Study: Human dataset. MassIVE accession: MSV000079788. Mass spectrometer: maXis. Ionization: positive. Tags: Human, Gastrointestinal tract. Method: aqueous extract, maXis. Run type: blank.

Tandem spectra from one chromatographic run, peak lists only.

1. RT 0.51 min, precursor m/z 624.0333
289.941	3
331.952	3
351.958	2
393.969	6
413.976	4
415.972	3
455.986	4
475.995	4
477.988	8
540.004	15
541.006	2
558.017	5
622.029	100

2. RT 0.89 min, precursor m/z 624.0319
393.970	3
455.985	3
475.993	3
477.986	5
540.005	11
558.014	4
622.028	100
624.032	2

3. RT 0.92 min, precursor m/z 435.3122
131.867	14
131.969	13
141.964	20
149.029	12
171.880	11
175.998	14
193.053	26
194.082	13
202.049	14
209.047	100
211.060	13
211.087	12
212.059	11
232.862	12
238.904	11
240.094	12
270.945	14
305.176	11
322.178	13
327.164	13
328.175	12
365.833	11
391.080	12
393.309	12
394.300	12
398.914	12
415.832	12
417.306	21

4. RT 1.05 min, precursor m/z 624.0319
393.970	3
413.975	2
455.985	3
475.991	3
477.988	5
540.003	11
558.014	4
622.029	100
624.032	2

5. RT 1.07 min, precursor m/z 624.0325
331.953	2
393.969	3
413.976	2
455.985	3
475.991	3
477.988	5
540.005	11
558.015	3
622.029	100

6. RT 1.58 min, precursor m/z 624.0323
393.970	3
415.970	2
455.985	2
475.991	4
477.988	6
540.005	13
558.016	4
622.028	100
624.035	3

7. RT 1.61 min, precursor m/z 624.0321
393.970	3
415.971	2
455.984	3
475.993	2
477.987	4
540.005	11
558.016	4
622.029	100
624.032	2

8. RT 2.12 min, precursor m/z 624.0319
393.969	3
455.987	3
475.992	3
477.989	5
540.006	13
558.014	4
622.029	100

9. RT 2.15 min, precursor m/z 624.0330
393.969	2
455.986	2
475.993	3
477.988	5
540.005	12
558.015	3
622.029	100

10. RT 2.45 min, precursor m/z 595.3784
120.991	12
129.974	15
148.116	11
155.101	12
162.050	9
173.039	11
176.064	12
185.111	20
217.099	11
222.151	11
230.931	11
232.126	10
276.920	10
295.162	10
301.134	17
314.222	12
321.238	15
334.147	10
335.124	12
336.131	13
337.134	12
393.301	12
395.196	11
404.800	11
417.130	10
425.183	14
592.676	18
595.379	100

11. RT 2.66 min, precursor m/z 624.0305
331.953	2
393.969	3
413.976	2
415.972	3
455.985	3
475.992	3
477.988	6
540.005	13
541.007	2
558.013	4
622.029	100

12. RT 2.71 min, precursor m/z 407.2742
62.031	11
121.065	8
123.121	11
135.132	7
146.107	7
149.025	10
163.146	8
164.987	9
169.044	16
185.016	9
203.174	7
223.090	8
232.062	7
242.286	8
256.992	9
275.136	9
281.168	84
283.166	8
289.199	7
295.152	16
321.112	7
321.148	7
327.225	12
343.333	8
351.252	8
359.213	8
405.311	16
407.272	100

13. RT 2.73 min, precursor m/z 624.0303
393.966	3
455.984	2
475.990	3
477.985	5
540.002	13
558.010	4
622.025	100
624.028	2

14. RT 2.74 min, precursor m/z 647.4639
154.042	5
162.048	5
167.989	7
171.020	5
185.120	5
242.842	10
263.165	5
270.212	7
306.252	6
327.227	5
332.261	7
335.120	5
347.069	6
349.324	5
351.191	5
392.298	5
405.282	6
407.278	5
409.744	5
419.494	6
445.324	6
463.137	5
564.760	6
615.902	5
622.029	6
625.042	7
645.431	5
647.464	100

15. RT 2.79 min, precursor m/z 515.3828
95.083	17
121.099	10
132.103	13
169.877	10
178.999	20
179.191	14
180.002	16
180.990	13
194.992	40
196.971	17
197.008	32
199.018	11
212.969	12
213.002	26
214.004	17
214.980	17
228.996	17
231.116	11
239.236	24
257.243	50
259.247	10
263.276	14
275.264	26
277.104	11
309.133	17
315.191	12
477.267	10
515.384	100

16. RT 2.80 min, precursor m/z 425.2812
101.056	25
130.159	26
133.043	22
143.973	23
149.025	21
150.022	23
153.105	23
172.982	22
176.989	21
215.138	23
216.982	26
223.088	22
254.868	22
267.196	23
276.113	26
315.112	33
316.145	22
326.183	26
349.180	21
377.265	33
382.243	24
387.356	23
401.056	21
401.148	21
409.121	23
423.266	32
423.298	24
425.283	100

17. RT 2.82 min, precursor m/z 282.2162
97.888	8
106.061	13
116.970	7
119.082	6
123.115	7
134.093	91
135.096	18
135.113	7
136.070	7
138.137	7
142.120	8
146.086	6
149.021	13
151.987	7
163.146	9
170.095	7
184.111	8
186.175	7
188.143	7
196.108	7
201.117	7
210.126	10
214.110	7
218.868	6
221.120	8
240.140	8
245.122	7
282.216	100

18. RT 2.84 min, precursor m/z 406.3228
105.952	6
108.033	8
109.106	7
127.145	7
139.121	7
144.917	8
149.018	7
150.985	6
151.022	8
196.104	7
210.990	6
222.101	8
252.981	8
268.237	7
281.172	9
295.153	7
299.182	7
323.178	7
329.105	7
343.952	8
345.186	6
359.289	9
360.317	100
361.316	14
368.274	9
369.171	7
369.970	8
406.320	53

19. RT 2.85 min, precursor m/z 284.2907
95.081	4
97.097	5
107.084	5
111.072	4
117.119	5
121.097	10
130.123	4
134.092	18
134.121	6
163.143	5
166.064	6
172.170	5
173.128	6
175.114	6
177.090	5
177.127	6
177.161	5
186.181	7
192.836	5
192.880	6
210.124	5
211.139	5
216.143	5
230.856	6
237.907	5
269.234	5
282.216	23
284.290	100

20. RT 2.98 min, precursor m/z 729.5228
149.129	7
161.122	7
220.183	7
226.992	7
243.005	8
255.063	7
258.832	7
264.139	9
284.811	8
327.238	8
342.767	7
360.781	7
397.196	8
404.091	6
421.288	9
429.310	8
501.197	7
578.875	6
632.377	8
685.443	15
686.446	9
686.566	6
687.459	7
699.507	7
700.453	9
726.442	7
727.503	7
729.522	100

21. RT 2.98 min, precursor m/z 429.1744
103.957	45
105.955	27
121.968	100
123.965	29
131.964	76
133.961	38
138.974	19
144.984	41
146.982	46
148.031	19
162.974	43
164.969	30
173.008	20
176.999	21
186.987	20
205.028	35
217.044	29
219.030	28
233.063	30
287.182	37
289.137	22
289.182	55
343.233	22
388.117	38
401.134	33
415.149	31
416.159	22
427.312	34

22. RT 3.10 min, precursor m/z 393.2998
67.044	6
116.985	6
117.065	8
123.986	6
130.997	6
134.096	17
149.026	6
156.971	7
158.963	7
167.038	6
183.019	6
233.885	6
247.911	6
249.899	7
253.131	7
257.096	6
268.063	6
281.171	10
282.176	6
283.176	6
322.252	11
323.102	6
324.274	8
347.192	6
349.183	6
369.671	6
391.194	5
393.300	100

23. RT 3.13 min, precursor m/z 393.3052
105.957	2
116.983	2
131.000	3
134.096	2
149.026	4
158.995	2
167.045	2
170.126	2
170.998	2
173.013	3
175.994	2
177.132	2
184.892	3
185.889	2
189.012	3
203.023	2
231.084	2
281.178	12
282.175	3
294.895	2
303.227	2
322.299	2
323.285	2
331.181	2
335.136	2
383.325	2
388.710	2
393.304	100

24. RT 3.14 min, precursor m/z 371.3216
101.061	80
102.065	19
105.955	10
111.046	64
119.959	9
129.056	100
129.081	14
138.909	7
147.068	11
151.007	10
160.105	9
184.053	7
232.024	10
233.013	9
237.905	10
252.935	9
254.870	9
269.155	7
274.124	7
301.209	9
321.308	9
325.329	7
326.205	9
327.239	7
329.216	9
356.109	11
369.308	10
369.395	9

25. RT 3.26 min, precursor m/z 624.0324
393.970	5
455.985	3
475.993	4
477.989	6
540.005	14
558.016	5
622.029	100
624.031	2

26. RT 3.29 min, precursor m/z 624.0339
393.969	3
413.978	2
415.970	2
455.983	3
475.993	3
477.988	6
540.005	13
558.015	4
622.029	100
624.030	2

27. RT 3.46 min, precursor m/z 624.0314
393.971	3
415.972	2
455.986	3
475.994	3
477.989	5
540.005	12
558.015	3
622.029	100
624.032	3

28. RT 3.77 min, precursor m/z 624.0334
331.953	3
393.971	3
455.986	3
475.993	3
477.987	5
540.005	14
558.016	5
622.029	100
624.034	2

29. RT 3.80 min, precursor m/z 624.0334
393.970	4
415.974	2
455.985	2
475.993	2
477.988	5
540.006	12
558.016	3
622.029	100
624.032	2

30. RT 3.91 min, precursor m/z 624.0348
393.969	3
413.974	3
415.972	2
475.993	3
477.988	5
540.005	13
541.007	2
558.017	4
622.028	100
624.030	2

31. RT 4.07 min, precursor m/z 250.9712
97.971	7
98.962	7
113.962	15
115.959	100
116.961	7
130.013	8
132.974	7
133.004	9
133.968	35
134.970	8
149.992	8
155.017	14
170.959	7
171.017	8
174.937	7
176.957	8
177.913	7
178.919	7
182.059	7
183.002	7
188.946	7
188.968	7
203.028	7
219.004	7
219.037	9
226.958	10
234.930	7
235.881	8

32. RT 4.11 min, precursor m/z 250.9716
81.061	6
113.962	8
114.966	5
115.958	100
133.924	8
133.970	30
134.972	11
134.996	5
135.973	6
136.170	5
137.001	6
138.984	6
142.052	7
165.043	6
166.947	6
167.918	11
167.949	5
168.939	9
174.898	12
185.926	5
186.943	5
194.957	5
200.983	6
204.944	5
218.002	5
227.953	6
232.929	5
247.875	6

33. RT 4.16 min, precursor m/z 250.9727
61.922	6
94.979	5
95.090	8
95.919	5
96.973	7
99.984	5
113.963	20
115.958	100
116.960	5
117.997	5
132.939	5
133.968	24
134.970	6
152.946	5
170.958	11
175.008	5
175.084	5
176.156	5
185.890	5
188.961	5
199.938	5
206.974	5
210.954	5
227.120	5
230.955	6
231.893	7
240.961	5
245.967	6

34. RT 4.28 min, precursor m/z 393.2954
115.959	25
120.973	16
126.982	21
128.966	17
155.916	16
189.035	18
207.086	17
220.861	17
236.871	22
247.970	17
256.885	29
297.993	19
302.892	17
304.965	16
307.135	24
308.144	26
309.150	19
311.165	46
324.785	17
325.145	24
327.166	38
328.166	27
329.175	100
330.182	18
347.186	37
348.178	27
350.862	17
393.296	18

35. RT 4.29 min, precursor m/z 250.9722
97.988	7
114.963	12
114.983	8
115.959	100
130.029	9
131.972	8
132.971	8
133.968	41
134.968	8
137.959	8
144.992	9
148.082	7
153.001	8
156.891	10
170.919	10
170.959	15
172.856	8
175.221	8
176.941	10
181.049	8
186.932	10
190.908	8
203.889	9
216.920	10
224.935	8
225.941	9
228.963	8
230.998	9

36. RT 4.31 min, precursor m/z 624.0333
331.952	2
393.970	3
413.975	2
415.971	2
455.985	3
475.993	3
477.987	6
540.005	12
558.014	4
622.029	100

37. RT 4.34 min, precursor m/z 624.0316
393.969	3
455.986	2
475.993	3
477.988	5
540.004	12
558.015	4
622.029	100
624.030	2

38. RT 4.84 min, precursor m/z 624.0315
393.969	2
455.985	2
475.992	3
477.987	5
540.005	12
558.014	4
622.029	100
624.031	2

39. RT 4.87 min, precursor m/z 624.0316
331.952	2
393.970	3
413.976	2
415.971	2
455.986	3
475.992	3
477.988	4
540.005	14
558.014	4
622.029	100

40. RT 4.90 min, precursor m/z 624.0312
393.969	3
413.975	2
455.986	3
475.992	3
477.988	5
540.005	12
558.015	5
622.028	100
624.031	3

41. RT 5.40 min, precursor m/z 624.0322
393.970	3
413.976	2
455.987	3
475.992	3
477.988	5
540.005	11
558.016	3
622.029	100
624.032	2

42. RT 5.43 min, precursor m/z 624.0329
393.970	3
413.975	2
455.987	3
475.993	3
477.988	5
540.005	13
558.014	4
622.029	100
624.031	3

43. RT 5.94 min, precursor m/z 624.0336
393.970	2
415.971	2
455.986	2
475.992	3
477.988	5
540.005	11
558.015	4
622.029	100
624.034	2

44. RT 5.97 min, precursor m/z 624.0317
393.969	3
415.972	2
455.985	3
475.991	2
477.989	4
540.005	12
558.014	4
622.029	100
624.031	2

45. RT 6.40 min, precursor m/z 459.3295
145.892	10
153.944	9
164.982	8
174.906	8
185.111	9
197.070	8
211.157	9
217.888	8
226.139	8
234.041	9
254.932	10
291.106	8
293.101	10
308.914	9
315.203	8
321.249	15
333.911	9
334.158	8
340.364	11
343.228	25
345.235	11
366.267	9
369.152	9
391.175	8
410.197	11
415.239	8
457.337	8
459.328	100

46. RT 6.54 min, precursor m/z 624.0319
393.969	3
475.993	3
477.988	4
540.004	12
558.016	3
622.029	100

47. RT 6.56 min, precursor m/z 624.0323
393.970	2
413.975	2
455.987	3
475.994	3
477.987	6
540.004	12
558.014	5
622.029	100
624.030	2

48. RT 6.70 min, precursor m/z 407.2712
109.102	11
112.862	10
127.107	9
137.063	9
155.111	10
169.044	13
184.139	10
191.062	9
195.062	11
204.095	11
205.164	10
206.027	9
208.821	10
213.158	9
254.285	13
280.265	12
281.173	45
282.179	11
283.023	9
293.206	11
325.206	10
327.227	14
345.226	10
360.315	11
373.219	9
382.178	9
391.207	12
407.272	100

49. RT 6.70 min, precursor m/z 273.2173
91.052	14
97.064	18
103.058	13
107.082	16
109.098	18
121.064	17
121.102	14
131.081	16
133.060	16
137.093	10
145.096	17
147.116	15
150.106	12
163.108	16
165.126	16
171.112	12
173.130	19
175.107	26
187.143	14
189.123	12
191.148	11
201.157	12
229.123	12
229.191	10
240.178	12
258.190	22
259.196	16
273.218	100

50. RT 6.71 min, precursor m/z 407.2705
131.088	9
141.967	8
163.147	10
167.101	8
169.043	14
169.116	8
170.105	9
185.111	8
192.185	13
193.098	8
198.157	11
256.798	8
281.168	67
290.113	8
295.146	13
296.150	9
323.832	10
327.168	8
327.219	9
330.148	8
331.344	8
333.231	7
333.936	13
346.308	8
369.259	7
372.209	8
405.182	9
407.268	100

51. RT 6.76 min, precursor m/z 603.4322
95.071	7
163.138	9
194.961	7
207.169	7
212.960	6
268.200	7
301.136	6
321.238	7
327.253	7
328.185	8
330.234	8
333.010	7
335.121	8
349.236	7
363.274	6
365.152	8
384.979	6
391.701	8
404.243	6
405.190	8
407.149	9
449.778	8
497.185	7
511.460	10
517.112	8
529.361	6
540.223	6
603.433	100
